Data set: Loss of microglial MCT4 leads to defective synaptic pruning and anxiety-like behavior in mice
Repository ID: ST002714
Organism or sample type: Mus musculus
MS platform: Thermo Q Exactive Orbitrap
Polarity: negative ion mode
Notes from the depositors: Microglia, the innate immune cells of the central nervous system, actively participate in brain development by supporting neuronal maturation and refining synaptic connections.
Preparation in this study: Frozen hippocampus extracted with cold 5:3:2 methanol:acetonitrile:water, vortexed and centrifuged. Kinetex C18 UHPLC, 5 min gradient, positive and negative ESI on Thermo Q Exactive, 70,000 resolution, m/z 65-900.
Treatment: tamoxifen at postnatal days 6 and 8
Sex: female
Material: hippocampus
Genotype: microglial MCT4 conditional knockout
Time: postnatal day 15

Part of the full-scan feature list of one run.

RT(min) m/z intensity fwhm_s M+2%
2.70 149.993 4.6e3 11 -
2.70 121.059 4.3e3 10 -
2.70 108.019 6.6e4 3 -
2.70 93.008 6.5e4 4 -
2.70 116.024 4.9e4 4 -
2.70 117.019 3.5e4 5 -
2.70 69.008 3.3e4 3 -
2.70 118.003 2.9e4 7 -
2.70 94.003 2.1e4 4 -
2.70 65.997 1.8e4 5 -
2.70 66.008 1.7e4 5 -
2.70 116.933 7.3e3 12 -
2.70 79.016 6.1e3 3 -
2.70 143.106 5.3e3 12 -
2.70 82.016 5.2e3 5 -
2.70 462.351 5.0e3 15 -
2.70 373.186 3.1e3 4 -
2.71 99.018 5.5e4 5 -
2.71 104.024 3.5e4 5 -
2.71 119.035 1.3e4 11 -
2.71 106.043 7.7e3 3 -
2.71 83.049 4.4e3 8 -
2.71 100.002 4.1e3 6 -
2.72 389.343 1.7e4 64 -
2.72 750.545 1.5e4 25 -
2.72 393.312 8.7e3 20 -
2.72 612.385 5.6e3 39 -
2.72 160.934 5.3e3 3 -
2.72 315.145 5.3e3 21 -
2.72 362.282 5.0e3 11 -
2.72 235.973 4.4e3 24 -
2.72 844.547 4.1e3 10 -
2.72 795.574 3.7e3 7 -
2.72 187.097 3.2e3 7 -
2.72 147.945 3.0e3 5 -
2.73 766.540 8.2e4 36 -
2.73 135.893 5.8e4 4 -
2.73 747.517 5.2e4 29 -
2.73 365.248 4.1e4 2 -
2.73 121.028 4.0e4 12 -
